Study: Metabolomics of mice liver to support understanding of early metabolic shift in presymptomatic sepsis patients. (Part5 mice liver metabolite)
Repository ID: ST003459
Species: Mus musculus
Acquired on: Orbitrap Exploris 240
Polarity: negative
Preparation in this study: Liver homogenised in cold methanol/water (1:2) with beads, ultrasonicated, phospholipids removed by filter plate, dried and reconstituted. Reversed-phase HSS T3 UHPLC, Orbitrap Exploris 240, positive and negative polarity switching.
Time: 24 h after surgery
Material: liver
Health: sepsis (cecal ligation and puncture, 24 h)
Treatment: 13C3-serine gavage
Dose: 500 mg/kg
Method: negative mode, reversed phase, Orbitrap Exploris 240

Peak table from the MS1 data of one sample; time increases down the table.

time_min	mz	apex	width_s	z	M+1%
10.24	186.934	3.4e4	10	-	-
10.25	223.901	1.2e5	20	-	-
10.25	219.951	1.0e5	3	-	-
10.25	182.902	4.6e4	78	-	-
10.25	327.906	4.0e4	10	-	-
10.25	171.947	3.8e4	5	-	-
10.26	341.195	3.7e4	4	-	-
10.27	152.978	3.5e4	11	-	-
10.28	294.880	4.4e4	25	-	-
10.28	147.939	3.9e4	26	-	-
10.28	793.691	3.6e4	15	-	-
10.29	384.874	3.8e4	30	-	-
10.30	517.779	3.8e4	14	-	-
10.31	288.936	4.3e4	19	-	-
10.32	365.884	4.4e4	12	-	-
10.32	162.934	4.1e4	34	-	-
10.32	299.259	3.9e4	5	-	-
10.32	418.846	3.9e4	9	-	-
10.32	756.741	3.9e4	4	-	-
10.33	790.696	3.9e4	16	-	-
10.33	130.984	3.8e4	14	-	-
10.33	293.179	3.7e4	5	-	-
10.35	165.894	4.4e4	24	-	-
10.35	188.888	4.1e4	47	-	-
10.35	171.947	4.0e4	14	-	-
10.35	256.867	3.6e4	22	-	-
10.35	591.761	3.6e4	6	-	-
10.36	200.859	2.4e5	3	-	-
10.36	98.939	1.6e5	5	-	-
10.36	145.924	1.2e5	11	-	-
10.36	175.962	6.6e4	24	-	-
10.37	619.767	4.9e4	48	-	-
10.38	274.960	4.2e4	16	-	-
10.38	146.884	4.0e4	62	-	-
10.38	860.680	3.5e4	3	-	-
10.38	285.853	3.5e4	26	-	-
10.38	333.865	3.4e4	5	-	-
10.39	219.951	9.7e4	15	-	-
10.39	500.784	5.6e4	7	-	-
10.39	350.858	5.3e4	5	-	-
10.39	224.909	4.7e4	58	-	-
10.39	550.799	4.1e4	7	-	-
10.39	238.858	3.8e4	5	-	-
10.39	616.768	3.8e4	6	-	-
10.39	262.858	3.5e4	11	-	-
10.40	556.720	4.0e4	16	-	-
10.41	390.873	3.9e4	40	-	-
10.42	678.796	3.9e4	19	-	-
10.42	728.811	3.4e4	11	-	-
10.43	444.182	4.1e4	10	-	-
10.43	114.949	3.6e4	45	-	-
10.44	582.881	4.3e4	26	-	-
10.44	131.944	4.3e4	19	-	-
10.44	157.863	3.5e4	14	-	-
10.47	489.825	4.2e4	36	-	-
10.47	89.941	3.6e4	14	-	-
10.48	102.934	7.4e4	16	-	-
10.49	149.004	4.3e4	82	-	-
10.50	496.790	4.7e4	142	-	-
10.50	141.936	3.9e4	14	-	-
10.51	610.810	5.4e4	139	-	-
10.51	318.891	3.7e4	7	-	-
10.51	228.898	3.5e4	3	-	-
10.53	407.879	3.8e4	17	-	-
10.54	305.870	4.4e4	32	-	-
10.54	190.923	3.6e4	5	-	-
10.55	541.824	3.6e4	7	-	-
10.56	206.855	5.5e4	198	-	-
10.56	616.768	4.1e4	4	-	-
10.56	464.803	3.8e4	36	-	-
10.56	417.849	3.5e4	18	-	-
10.58	754.740	6.0e4	32	-	-
10.58	172.893	4.2e4	12	-	-
10.58	293.179	3.6e4	8	-	-
10.59	469.284	1.6e5	5	1	20
10.59	132.923	4.3e4	33	-	-
10.61	233.890	3.6e4	23	-	-
10.62	216.883	6.4e4	55	-	-
10.62	519.778	3.8e4	24	-	-
10.62	223.951	3.6e4	27	-	-
10.63	598.854	5.2e4	40	-	-
10.63	669.749	3.9e4	5	-	-
10.63	256.868	3.9e4	26	-	-
10.63	474.781	3.7e4	28	-	-
10.64	342.854	3.8e4	40	-	-
10.65	223.901	1.1e5	16	-	-
10.65	426.104	6.4e4	6	-	-
10.65	210.867	4.8e4	36	-	-
10.65	199.887	4.3e4	10	-	-
10.66	221.842	4.0e4	7	-	-
10.66	159.887	3.8e4	24	-	-
10.67	102.934	8.8e4	14	-	-
10.67	624.707	4.3e4	49	-	-
10.67	231.871	4.1e4	45	-	-
10.67	556.720	3.9e4	5	-	-
10.67	488.779	3.5e4	14	-	-
10.69	136.984	4.9e4	62	-	-
10.69	270.971	3.7e4	72	-	-
10.69	220.945	3.6e4	3	-	-
10.70	398.887	4.0e4	13	-	-
10.70	318.798	3.8e4	25	-	-
10.70	327.906	3.6e4	26	-	-
10.71	513.311	1.1e5	5	-	-
10.71	573.789	5.0e4	24	-	-
10.71	187.889	4.4e4	59	-	-
10.71	184.890	3.9e4	55	-	-
10.71	276.896	3.7e4	11	-	-
10.71	173.876	3.7e4	3	-	-
10.71	130.984	3.6e4	13	-	-
10.72	594.838	3.7e4	34	-	-
10.73	223.901	9.6e4	9	-	-
10.73	203.074	3.9e4	6	-	-
10.73	417.849	3.7e4	5	-	-
10.73	204.974	3.6e4	9	-	-
10.75	288.936	4.6e4	29	-	-
10.76	171.947	5.3e4	30	-	-
10.76	158.939	4.4e4	64	-	-
10.76	384.874	4.1e4	18	-	-
10.77	390.872	4.9e4	32	-	-
10.77	257.920	4.2e4	46	-	-
10.77	191.932	4.2e4	16	-	-
10.79	657.717	3.7e4	16	-	-
10.79	186.853	3.6e4	8	-	-
10.79	260.902	3.4e4	18	-	-
10.80	141.936	3.6e4	4	-	-
10.81	321.211	9.5e4	5	-	-
10.81	131.944	3.5e4	11	-	-
10.81	155.897	3.4e4	48	-	-
10.82	557.337	6.7e4	5	-	-
10.82	191.946	4.3e4	18	-	-
10.83	218.952	4.2e4	8	-	-
10.83	162.934	3.7e4	14	-	-
10.84	241.914	1.2e5	9	-	-
10.84	219.951	1.2e5	22	-	-
10.84	619.766	4.8e4	9	-	-
10.84	507.876	3.7e4	32	-	-
10.84	216.870	3.7e4	49	-	-
10.85	624.755	4.4e4	87	-	-
10.86	367.877	4.7e4	5	-	-
10.86	525.772	3.5e4	16	-	-
10.86	233.890	3.4e4	3	-	-
10.87	98.939	1.8e5	5	-	-
10.87	212.911	1.7e5	5	-	-
10.87	145.923	1.5e5	4	-	-
10.87	183.856	1.4e5	5	-	-
10.87	338.874	1.2e5	4	-	-
10.87	165.895	5.5e4	7	-	-
10.87	215.934	5.4e4	11	-	-
10.87	142.929	5.2e4	14	-	-
10.87	224.909	4.2e4	3	-	-
10.87	251.915	4.0e4	17	-	-
10.89	611.718	4.1e4	14	-	-
10.91	550.799	4.1e4	28	-	-
10.91	372.901	3.8e4	12	-	-
10.91	318.798	3.6e4	6	-	-
10.92	102.934	8.5e4	13	-	-
10.92	308.864	4.5e4	32	-	-
10.92	519.778	3.9e4	25	-	-
10.93	134.895	1.2e5	3	-	-
10.93	223.901	1.1e5	12	-	-
10.93	121.904	9.7e4	3	-	-
10.93	212.921	7.4e4	36	-	-
10.93	231.871	3.5e4	4	-	-
10.93	244.884	3.4e4	6	-	-
10.94	212.911	1.7e5	3	-	-
10.94	183.856	1.3e5	3	-	-
10.94	241.914	9.4e4	4	-	-
10.94	201.867	9.0e4	3	-	-
10.94	235.827	6.2e4	3	-	-
10.94	285.853	4.9e4	19	-	-
10.94	174.952	4.2e4	123	-	-
10.94	176.875	4.2e4	8	-	-
10.94	385.163	4.1e4	18	-	-
10.94	222.841	4.1e4	11	-	-
10.94	131.944	3.8e4	5	-	-
10.94	259.872	3.8e4	3	-	-
10.95	624.707	5.0e4	20	-	-
10.95	517.779	3.7e4	5	-	-
10.95	601.363	3.5e4	3	-	-
10.96	462.878	7.7e4	16	-	-
10.96	357.922	4.2e4	33	-	-
10.96	266.896	4.0e4	20	-	-
10.96	468.816	3.6e4	24	-	-
10.98	102.933	6.6e4	7	-	-
10.98	223.951	4.2e4	19	-	-
10.98	147.939	3.5e4	26	-	-
10.99	404.955	3.7e4	7	-	-
11.02	223.901	1.1e5	7	-	-
11.02	175.962	5.8e4	21	-	-
11.02	228.897	4.0e4	10	-	-
11.02	89.941	3.9e4	48	-	-
11.02	124.891	3.6e4	3	-	-
11.02	181.907	3.5e4	22	-	-
11.03	654.806	4.6e4	65	-	-
11.04	290.890	3.6e4	18	-	-
11.04	147.942	3.6e4	28	-	-
11.06	219.951	1.1e5	13	-	-
11.06	112.988	5.1e4	14	-	-
11.06	204.018	4.8e4	107	-	-
11.06	489.826	4.3e4	34	-	-
